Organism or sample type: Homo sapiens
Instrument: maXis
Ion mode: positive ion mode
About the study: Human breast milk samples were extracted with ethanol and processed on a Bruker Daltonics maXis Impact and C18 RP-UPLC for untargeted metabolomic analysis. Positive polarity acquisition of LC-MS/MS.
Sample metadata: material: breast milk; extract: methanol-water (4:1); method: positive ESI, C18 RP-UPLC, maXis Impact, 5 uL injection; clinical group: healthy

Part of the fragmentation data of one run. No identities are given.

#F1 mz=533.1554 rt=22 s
182.0334 18
191.0384 47
200.0435 26
263.0608 25
272.0649 48
279.0400 12
281.0693 24
321.0497 18
353.0898 60
362.0973 100

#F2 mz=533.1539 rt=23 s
182.0336 20
191.0387 43
200.0445 22
261.0279 10
263.0605 33
272.0649 52
281.0701 26
321.0486 12
353.0917 54
362.0967 100

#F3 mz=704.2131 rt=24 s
145.0496 3
163.0606 11
281.0715 2
325.1134 4
353.0939 4
362.0968 28
363.0994 3
365.1058 100
366.1080 6

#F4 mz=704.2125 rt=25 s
145.0492 4
163.0599 11
272.0666 2
281.0710 2
325.1143 3
353.0911 6
362.0957 30
365.1053 100
366.1094 7

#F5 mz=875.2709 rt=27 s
353.0927 3
362.0969 100
363.1008 8
364.0948 3
533.1540 15
533.6538 7

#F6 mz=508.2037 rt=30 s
103.0541 4
120.0805 100
121.0838 7
131.0488 5
145.0513 8
149.0603 4
166.0864 70
167.0895 8
191.0432 3
365.1058 18

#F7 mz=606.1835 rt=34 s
191.0398 7
264.0681 14
272.0624 18
279.0410 9
321.0501 12
344.0948 8
353.0916 25
362.0944 100
363.0953 10
435.1269 23

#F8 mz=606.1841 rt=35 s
182.0332 13
191.0438 26
261.0271 11
263.0574 12
264.0710 21
272.0644 30
281.0725 10
353.0904 28
362.0995 100
435.1212 63

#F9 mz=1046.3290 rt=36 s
325.1166 3
343.1247 4
362.0967 100
363.0958 9
364.0883 6
365.1072 15
366.1081 4
533.1540 54
533.6572 26
534.1553 8

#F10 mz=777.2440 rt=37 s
264.0820 5
277.0013 15
281.0684 6
353.0920 11
362.0981 80
397.0444 15
433.0151 21
435.0163 6
435.1253 100
436.1304 6

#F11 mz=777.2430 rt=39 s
272.0669 8
276.9993 12
337.0251 12
353.0917 10
362.0960 49
365.1083 8
433.0183 19
435.0201 7
435.1278 100
436.1266 7

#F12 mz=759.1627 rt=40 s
261.0314 23
279.0400 60
321.0508 69
362.1019 13
417.0451 30
435.0578 65
437.0553 19
483.0991 100
603.1535 40
604.1494 18

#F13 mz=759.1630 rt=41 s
261.0266 45
279.0397 58
321.0488 100
393.0811 24
417.0469 41
419.0469 25
435.0575 57
483.1036 99
484.0987 23
603.1411 66

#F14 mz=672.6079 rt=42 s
182.0334 14
191.0408 46
261.0318 15
263.0581 12
272.0659 51
344.0796 12
353.0863 28
354.1001 13
362.0974 100
363.1034 14

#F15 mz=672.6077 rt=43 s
191.0383 39
263.0557 17
272.0650 58
273.0670 24
321.0507 30
344.0858 25
353.0947 47
362.0946 100
381.0724 15
622.0338 18

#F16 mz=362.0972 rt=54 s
127.0378 70
145.0517 45
170.9944 32
182.0371 55
191.0430 47
201.0054 31
215.1300 39
261.0299 86
279.0420 63
347.0961 100

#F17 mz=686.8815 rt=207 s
110.0725 45
183.1509 95
195.0751 33
211.1451 55
230.1129 100
252.1071 38
282.1823 47
365.2079 38
448.2261 42
470.2770 35

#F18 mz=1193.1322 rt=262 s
126.0549 14
138.0542 31
168.0666 32
186.0749 38
204.0862 61
205.0899 19
366.1403 100
367.1499 12
368.1410 12
396.2242 12

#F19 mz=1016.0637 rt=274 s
143.1169 39
169.1331 68
197.1283 53
298.1815 36
325.1885 100
396.2248 54
415.2560 40
509.3070 56
572.3283 46
729.3990 42

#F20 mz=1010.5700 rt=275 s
169.1340 75
197.1285 73
205.1188 82
280.1658 57
325.1885 100
396.2212 66
509.3062 72
572.3267 68
622.3945 53
862.4765 46

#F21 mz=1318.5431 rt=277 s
226.1188 42
300.1707 44
354.1775 39
369.1932 42
387.2041 37
468.2591 49
784.9363 38
862.4780 47
1143.6486 100
1144.6586 52

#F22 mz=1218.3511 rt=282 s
185.1278 65
280.1639 51
298.1767 43
298.2125 47
354.1777 56
426.2381 69
784.9400 57
862.4751 46
1143.6509 100
1144.6523 83

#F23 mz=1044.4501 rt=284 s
185.1277 67
198.1237 44
205.1185 39
226.1186 85
354.1758 100
426.2318 38
572.3236 41
862.4736 42
890.0353 50
905.4814 36

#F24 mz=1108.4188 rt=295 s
183.1486 11
211.1456 11
226.1189 65
323.1709 12
345.1758 100
346.1802 17
436.2526 38
437.2583 10
555.3116 11
780.4230 24

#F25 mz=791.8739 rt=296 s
183.1482 43
198.1245 51
211.1434 39
226.1191 100
345.1772 65
436.2514 34
444.2413 27
583.8475 28
640.3737 33
753.4373 26

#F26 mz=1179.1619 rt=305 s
183.1455 19
211.1437 26
226.1178 100
257.1279 19
341.1811 46
436.2480 34
466.2471 20
511.2885 31
640.3853 30
905.4943 33

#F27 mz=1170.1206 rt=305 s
183.1500 46
211.1429 75
226.1165 100
257.1260 33
323.1713 43
436.2575 64
507.2214 37
598.2995 35
624.3735 47
640.3823 33

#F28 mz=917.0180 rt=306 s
110.0710 21
183.1486 46
211.1436 29
226.1188 100
323.1728 28
327.1681 18
354.1763 28
436.2521 20
624.3709 24
640.3675 22

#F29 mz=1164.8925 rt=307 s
183.1500 43
211.1450 39
226.1181 100
323.1725 39
327.1661 48
345.1742 20
436.2592 44
470.2476 30
946.5320 20
1016.0846 19

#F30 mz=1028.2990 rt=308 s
183.1495 41
198.1245 19
211.1474 21
226.1172 100
323.1688 31
327.1665 18
354.1816 18
436.2466 18
511.2902 25
624.3693 20
